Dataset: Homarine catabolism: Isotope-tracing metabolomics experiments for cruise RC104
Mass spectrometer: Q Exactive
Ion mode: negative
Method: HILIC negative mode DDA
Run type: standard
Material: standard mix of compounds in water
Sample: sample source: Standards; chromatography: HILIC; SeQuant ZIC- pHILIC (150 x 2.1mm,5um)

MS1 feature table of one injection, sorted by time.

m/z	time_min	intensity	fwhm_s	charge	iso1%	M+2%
157.010	10.25	9.8e3	16	-	-	-
179.005	10.27	1.5e4	18	-	-	-
174.940	10.27	1.2e4	11	-	-	-
215.993	10.29	1.5e4	35	-	-	-
218.049	10.29	1.5e4	5	-	-	-
151.039	10.29	1.0e4	8	-	-	-
197.016	10.31	5.4e4	16	-	-	-
114.030	10.31	2.7e4	20	-	-	-
93.008	10.31	2.4e4	15	-	-	-
128.071	10.31	1.5e4	32	-	-	-
134.865	10.31	1.3e4	26	-	-	-
146.035	10.31	1.2e4	8	-	-	-
103.919	10.33	2.5e4	12	-	-	-
214.933	10.33	1.5e4	22	-	-	-
257.947	10.33	1.4e4	10	-	-	-
322.918	10.33	1.1e4	12	-	-	-
88.003	10.33	1.0e4	10	-	-	-
212.239	10.35	2.7e4	13	-	-	-
255.007	10.35	2.2e4	18	-	-	-
200.953	10.35	1.6e4	9	-	-	-
135.030	10.35	1.4e4	19	-	-	-
179.989	10.35	1.2e4	15	-	-	-
100.003	10.35	1.1e4	12	-	-	-
158.956	10.35	1.0e4	8	-	-	-
120.056	10.38	7.3e4	8	-	-	-
133.051	10.38	5.5e4	9	-	-	-
123.055	10.38	5.5e4	24	-	-	-
130.040	10.38	5.1e4	15	-	-	-
118.040	10.38	4.4e4	8	-	-	-
131.035	10.38	3.9e4	19	-	-	-
186.078	10.38	3.7e4	6	-	-	-
175.062	10.38	3.1e4	15	-	-	-
159.066	10.38	3.0e4	11	-	-	-
162.066	10.38	2.7e4	20	-	-	-
121.040	10.38	2.7e4	23	-	-	-
94.963	10.38	2.2e4	22	-	-	-
149.046	10.38	1.6e4	14	-	-	-
152.046	10.38	1.2e4	15	-	-	-
140.071	10.38	1.1e4	12	-	-	-
82.048	10.40	1.4e4	25	-	-	-
274.012	10.40	1.1e4	7	-	-	-
227.057	10.40	1.1e4	19	-	-	-
158.030	10.42	5.9e4	8	1	18	-
135.035	10.42	9.7e3	19	-	-	-
134.864	10.44	2.3e4	58	-	-	-
87.019	10.44	1.3e4	19	-	-	-
116.079	10.44	1.1e4	13	-	-	-
176.817	10.44	1.0e4	10	-	-	-
139.974	10.44	1.0e4	16	-	-	-
159.066	10.46	2.2e4	19	-	-	-
177.077	10.46	1.8e4	12	-	-	-
61.003	10.46	1.5e4	39	-	-	-
141.003	10.46	1.5e4	19	-	-	-
165.077	10.46	1.4e4	19	-	-	-
115.006	10.46	1.1e4	43	-	-	-
272.063	10.48	2.4e4	14	-	-	-
216.021	10.48	1.6e4	18	-	-	-
173.083	10.48	1.5e4	46	-	-	-
128.034	10.48	1.2e4	11	-	-	-
160.028	10.48	1.0e4	10	-	-	-
116.024	10.50	1.1e4	6	-	-	-
141.000	10.52	5.5e4	10	-	-	-
211.280	10.52	4.4e4	39	-	-	-
135.055	10.52	1.1e4	9	-	-	-
134.985	10.52	9.5e3	25	-	-	-
109.076	10.57	1.3e4	10	-	-	-
112.039	10.58	1.8e4	28	-	-	-
212.026	10.58	1.8e4	61	-	-	-
227.201	10.58	1.3e4	29	-	-	-
172.007	10.58	1.1e4	14	-	-	-
117.091	10.58	1.0e4	9	-	-	-
124.000	10.58	1.0e4	11	-	-	-
61.017	10.60	5.3e4	8	-	-	-
258.047	10.62	5.1e4	26	-	-	-
100.039	10.62	3.8e4	29	-	-	-
61.115	10.62	2.7e4	10	-	-	-
71.013	10.62	2.5e4	13	-	-	-
140.019	10.62	2.1e4	14	-	-	-
77.968	10.62	1.0e4	21	-	-	-
141.000	10.65	6.8e4	20	-	-	-
133.050	10.65	1.4e4	11	-	-	-
215.082	10.67	1.5e4	43	-	-	-
157.011	10.69	1.7e4	41	-	-	-
289.117	10.71	1.2e4	16	-	-	-
178.815	10.71	9.8e3	17	-	-	-
212.055	10.73	8.8e4	24	-	-	-
133.032	10.73	2.9e4	46	-	-	-
94.973	10.73	1.6e4	25	-	-	-
93.026	10.73	1.6e4	20	-	-	-
111.044	10.73	1.1e4	8	-	-	-
144.057	10.75	1.8e4	25	-	-	-
134.071	10.75	1.7e4	11	-	-	-
310.102	10.75	1.7e4	21	-	-	-
257.947	10.75	1.6e4	37	-	-	-
117.091	10.75	1.3e4	28	-	-	-
62.999	10.75	1.3e4	17	-	-	-
125.060	10.75	1.3e4	15	-	-	-
212.362	10.75	1.2e4	13	-	-	-
88.003	10.75	1.1e4	12	-	-	-
332.071	10.75	1.1e4	7	-	-	-
89.013	10.75	1.1e4	29	-	-	-
310.090	10.77	5.3e4	21	-	-	-
143.070	10.77	2.8e4	24	-	-	-
61.002	10.77	2.0e4	51	-	-	-
169.097	10.77	1.6e4	24	-	-	-
214.933	10.77	1.3e4	51	-	-	-
164.046	10.77	1.1e4	35	-	-	-
96.934	10.77	1.0e4	8	-	-	-
120.056	10.79	6.8e4	14	-	-	-
133.051	10.79	4.8e4	9	-	-	-
131.035	10.79	4.6e4	10	-	-	-
121.028	10.79	4.4e4	34	-	-	-
211.912	10.79	4.2e4	7	-	-	-
118.021	10.79	1.8e4	18	-	-	-
316.037	10.79	1.7e4	24	-	-	-
133.059	10.79	1.5e4	13	-	-	-
161.045	10.79	1.3e4	21	-	-	-
136.957	10.79	1.1e4	16	-	-	-
219.070	10.79	1.1e4	13	-	-	-
216.075	10.79	1.0e4	15	-	-	-
212.236	10.81	3.6e4	9	-	-	-
293.176	10.81	2.7e4	11	-	-	-
240.049	10.81	2.2e4	24	-	-	-
62.993	10.81	1.1e4	20	-	-	-
96.910	10.81	1.1e4	13	-	-	-
258.944	10.83	2.0e4	55	-	-	-
139.974	10.83	1.4e4	37	-	-	-
61.017	10.85	6.2e4	12	-	-	-
105.935	10.85	3.7e4	112	-	-	-
94.963	10.85	2.0e4	5	-	-	-
202.073	10.85	1.2e4	12	-	-	-
138.030	10.88	1.4e4	17	-	-	-
150.937	10.88	1.1e4	38	-	-	-
61.998	10.90	3.0e4	25	-	-	-
145.051	10.91	6.9e4	6	-	-	-
272.924	10.91	1.7e4	42	-	-	-
100.003	10.91	1.1e4	7	-	-	-
133.051	10.94	3.1e4	7	-	-	-
155.034	10.94	2.6e4	25	-	-	-
141.965	10.94	2.4e4	46	-	-	-
148.051	10.96	7.4e4	10	-	-	-
130.040	10.96	6.1e4	6	-	-	-
122.035	10.96	5.5e4	7	-	-	-
157.051	10.96	5.5e4	8	-	-	-
171.067	10.96	5.0e4	17	-	-	-
131.035	10.96	4.9e4	11	-	-	-
110.035	10.96	4.6e4	7	-	-	-
147.067	10.96	3.8e4	11	-	-	-
159.067	10.96	3.7e4	9	-	-	-
111.044	10.96	3.6e4	24	-	-	-
213.025	10.96	3.4e4	23	-	-	-
144.056	10.96	2.8e4	17	-	-	-
108.055	10.96	1.8e4	8	-	-	-
76.987	10.96	1.6e4	27	-	-	-
133.040	10.96	1.5e4	8	-	-	-
120.019	10.96	1.3e4	16	-	-	-
119.024	10.96	1.2e4	10	-	-	-
184.007	10.96	1.1e4	40	-	-	-
116.898	10.96	1.1e4	7	-	-	-
165.077	10.96	9.9e3	17	-	-	-
195.027	10.96	9.6e3	5	-	-	-
137.023	10.98	5.9e4	25	-	-	-
111.019	10.98	2.5e4	7	-	-	-
146.071	10.98	2.0e4	10	-	-	-
190.073	10.98	1.5e4	18	-	-	-
119.034	10.98	1.1e4	10	-	-	-
61.017	11.00	6.0e4	5	-	-	-
300.924	11.00	1.2e4	10	-	-	-
121.003	11.00	1.1e4	55	-	-	-
97.065	11.02	5.4e4	32	-	-	-
121.028	11.02	5.3e4	8	-	-	-
174.974	11.02	2.2e4	89	-	-	-
193.972	11.02	1.8e4	46	-	-	-
109.076	11.02	1.8e4	39	-	-	-
94.985	11.02	1.5e4	26	-	-	-
141.000	11.04	5.9e4	15	-	-	-
230.967	11.04	2.1e4	76	-	-	-
106.942	11.04	1.4e4	5	-	-	-
94.963	11.06	2.0e4	18	-	-	-
136.978	11.06	1.9e4	56	-	-	-
99.044	11.06	1.3e4	19	-	-	-
147.019	11.06	9.7e3	16	-	-	-
138.066	11.09	3.9e4	22	-	-	-
134.071	11.09	2.6e4	19	-	-	-
166.061	11.09	1.6e4	18	-	-	-
61.005	11.09	1.4e4	40	-	-	-
150.030	11.09	1.1e4	21	-	-	-
246.032	11.09	9.9e3	5	-	-	-
168.014	11.11	6.0e4	20	-	-	-
141.055	11.11	3.2e4	30	-	-	-
173.977	11.11	2.6e4	31	-	-	-
200.953	11.11	1.7e4	21	-	-	-
88.003	11.11	1.4e4	15	-	-	-
274.945	11.11	1.2e4	6	-	-	-
114.055	11.11	1.1e4	31	-	-	-
340.916	11.11	1.1e4	31	-	-	-
117.054	11.11	9.8e3	22	-	-	-
165.018	11.13	8.7e4	25	1	12	-
157.010	11.13	1.3e4	11	-	-	-
135.035	11.13	1.1e4	22	-	-	-
